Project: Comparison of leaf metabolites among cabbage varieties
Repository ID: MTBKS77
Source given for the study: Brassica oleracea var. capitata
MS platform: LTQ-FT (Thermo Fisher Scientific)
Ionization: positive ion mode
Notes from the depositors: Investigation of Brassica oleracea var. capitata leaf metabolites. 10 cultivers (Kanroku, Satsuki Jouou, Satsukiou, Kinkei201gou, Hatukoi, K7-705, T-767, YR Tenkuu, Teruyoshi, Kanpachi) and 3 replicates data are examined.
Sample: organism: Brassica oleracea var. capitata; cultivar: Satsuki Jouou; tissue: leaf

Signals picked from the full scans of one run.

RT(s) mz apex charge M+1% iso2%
2907 379.045 1.6e4 - - -
2907 810.841 6.5e3 - - -
2909 703.213 1.2e4 - - -
2911 1021.766 1.2e4 - - -
2911 810.453 9.6e3 - - -
2911 1083.610 7.6e3 - - -
2911 727.395 6.2e3 - - -
2912 738.549 1.8e4 - - -
2912 235.165 1.4e4 - - -
2912 818.915 1.3e4 - - -
2912 628.171 7.1e3 - - -
2914 308.000 3.8e4 - - -
2914 541.281 2.4e4 - - -
2914 377.046 1.2e4 - - -
2914 834.521 1.1e4 - - -
2914 718.541 1.1e4 - - -
2914 712.491 1.0e4 - - -
2914 376.051 9.5e3 - - -
2918 726.470 1.0e4 - - -
2918 1107.674 9.8e3 - - -
2920 309.998 2.7e4 - - -
2920 1140.577 1.6e4 - - -
2920 551.853 1.4e4 - - -
2920 1121.732 1.4e4 - - -
2920 717.601 1.0e4 - - -
2920 555.182 6.6e3 - - -
2922 698.448 1.1e4 - - -
2922 709.498 6.4e3 - - -
2926 1316.741 8.4e3 - - -
2926 694.454 8.1e3 - - -
2928 1066.640 1.0e4 - - -
2928 609.238 9.6e3 - - -
2928 1123.795 7.3e3 - - -
2928 1118.795 5.2e3 - - -
2929 327.271 2.6e4 - - -
2929 376.022 1.8e4 - - -
2929 1101.633 1.0e4 - - -
2931 382.029 3.5e4 - - -
2931 469.354 2.6e4 - - -
2931 470.357 1.7e4 - - -
2931 519.138 9.8e3 - - -
2931 810.454 8.8e3 2 120 -
2933 721.444 1.0e4 - - -
2935 266.232 2.6e4 - - -
2935 345.282 1.3e4 - - -
2935 726.344 1.2e4 - - -
2935 826.559 7.5e3 - - -
2937 539.622 1.3e4 - - -
2937 480.157 1.0e4 - - -
2937 1124.538 7.5e3 - - -
2937 824.545 7.3e3 - - -
2939 235.165 1.6e4 - - -
2939 1102.616 9.8e3 - - -
2939 710.474 8.1e3 - - -
2939 707.436 6.9e3 - - -
2941 266.232 2.3e4 - - -
2941 269.814 1.2e4 - - -
2941 714.477 6.5e3 - - -
2943 539.603 1.2e4 - - -
2943 381.028 1.1e4 - - -
2943 237.187 9.6e3 - - -
2944 783.574 3.7e4 - - -
2944 430.371 8.7e3 - - -
2944 1124.797 5.6e3 - - -
2946 235.165 2.2e4 - - -
2946 1495.733 2.1e4 - - -
2946 269.808 9.3e3 - - -
2948 1123.715 4.3e4 - - -
2948 1125.725 1.3e4 - - -
2948 223.607 9.9e3 - - -
2948 382.038 7.2e3 - - -
2948 777.233 6.9e3 - - -
2948 1120.659 6.5e3 - - -
2948 376.052 6.1e3 - - -
2950 728.366 1.8e4 - - -
2950 727.328 1.4e4 - - -
2950 724.462 7.7e3 - - -
2951 1125.761 1.0e4 - - -
2951 359.751 9.7e3 - - -
2951 725.470 7.1e3 - - -
2953 308.000 3.2e4 - - -
2953 712.492 1.3e4 - - -
2953 782.531 1.2e4 - - -
2953 610.272 1.2e4 - - -
2955 716.523 1.9e4 - - -
2955 631.397 1.3e4 - - -
2955 494.120 9.8e3 - - -
2955 1104.705 9.0e3 - - -
2957 327.271 2.8e4 - - -
2957 824.544 8.6e3 - - -
2957 715.455 6.4e3 - - -
2958 223.605 1.3e4 - - -
2958 657.265 6.2e3 - - -
2960 463.131 1.4e4 - - -
2960 493.126 6.3e3 - - -
2962 308.000 3.6e4 - - -
2962 1139.732 9.9e3 - - -
2964 309.997 2.5e4 - - -
2964 345.282 1.2e4 - - -
2964 539.614 9.4e3 - - -
2964 1118.576 6.1e3 - - -
2965 688.491 1.0e4 - - -
2967 497.111 1.2e4 - - -
2967 249.206 1.0e4 - - -
2967 810.939 9.9e3 - - -
2967 612.289 8.6e3 - - -
2967 540.594 7.2e3 - - -
2969 1124.721 3.6e4 - - -
2969 378.018 1.9e4 - - -
2969 425.215 1.7e4 - - -
2969 758.569 1.4e4 - - -
2969 420.259 1.2e4 - - -
2971 1218.777 3.0e4 - - -
2973 1102.615 9.1e3 - - -
2975 1185.169 1.7e4 - - -
2975 1107.675 1.3e4 - - -
2975 766.499 8.4e3 - - -
2977 308.000 3.2e4 - - -
2977 824.545 1.7e4 - - -
2977 1085.694 1.6e4 - - -
2977 1123.792 1.3e4 - - -
2977 609.238 1.1e4 - - -
2977 1083.614 7.3e3 - - -
2977 382.036 7.0e3 - - -
2977 818.916 6.5e3 - - -
2978 382.029 3.7e4 - - -
2978 309.997 2.8e4 - - -
2978 767.541 1.7e4 - - -
2978 764.465 1.6e4 1 71 -
2978 779.551 1.3e4 - - -
2978 727.382 9.3e3 - - -
2980 770.490 4.3e4 1 29 -
2980 1021.767 1.3e4 - - -
2980 1139.562 1.0e4 - - -
2980 1118.795 9.2e3 - - -
2982 585.472 2.2e4 - - -
2982 726.298 6.6e3 - - -
2984 1494.005 2.9e4 1 79 39
2984 778.548 2.9e4 - - -
2984 1183.666 2.9e4 2 115 -
2984 1219.780 2.3e4 - - -
2984 1041.781 1.5e4 1 89 -
2984 1126.530 9.9e3 - - -
2984 748.493 6.9e3 - - -
2986 626.478 3.7e4 - - -
2986 585.430 3.6e4 1 43 -
2986 585.441 2.9e4 - - -
2986 1122.536 2.3e4 - - -
2986 747.469 2.1e4 - - -
2986 769.471 1.5e4 - - -
2986 786.464 1.4e4 - - -
2986 747.538 9.9e3 - - -
2986 785.420 7.2e3 - - -
2986 379.047 7.1e3 - - -
2988 864.584 4.0e4 1 58 -
2988 567.441 1.7e4 - - -
2988 747.523 1.7e4 - - -
2988 586.477 8.0e3 - - -
2990 1084.691 3.2e4 - - -
2990 627.482 2.5e4 - - -
2990 1121.733 1.5e4 - - -
2990 729.494 1.5e4 - - -
2990 1019.750 1.4e4 - - -
2990 1101.633 1.4e4 - - -
2990 826.561 1.3e4 - - -
2990 769.450 1.2e4 - - -
2990 610.306 7.5e3 - - -
2990 335.258 7.3e3 - - -
2990 380.013 6.6e3 - - -
2992 308.000 3.3e4 - - -
2992 817.558 2.4e4 1 45 -
2992 1118.764 1.4e4 - - -
2992 235.165 1.3e4 - - -
2992 748.474 1.0e4 - - -
2992 628.177 5.4e3 - - -
2993 765.495 3.3e4 - - -
2993 764.568 2.2e4 - - -
2993 782.555 1.2e4 - - -
2993 747.489 1.1e4 - - -
2995 1184.668 2.7e4 - - -
2995 785.461 2.5e4 - - -
2997 1123.537 3.2e4 1 54 40
2997 376.022 2.1e4 - - -
2997 378.018 2.1e4 - - -
2997 748.479 9.6e3 - - -
2997 585.483 8.1e3 - - -
2997 377.050 6.0e3 - - -
2999 1083.688 4.2e4 - - -
2999 770.474 6.8e3 - - -
3001 537.149 8.7e3 - - -
3003 726.377 1.9e4 - - -
3003 377.037 1.8e4 - - -
3003 235.185 1.3e4 - - -
3003 1140.701 1.0e4 - - -
3003 765.468 7.5e3 - - -
3004 266.232 2.2e4 - - -
3004 377.046 1.4e4 - - -
3004 235.165 1.3e4 - - -
3004 1140.732 6.2e3 - - -
3004 1124.505 5.8e3 - - -
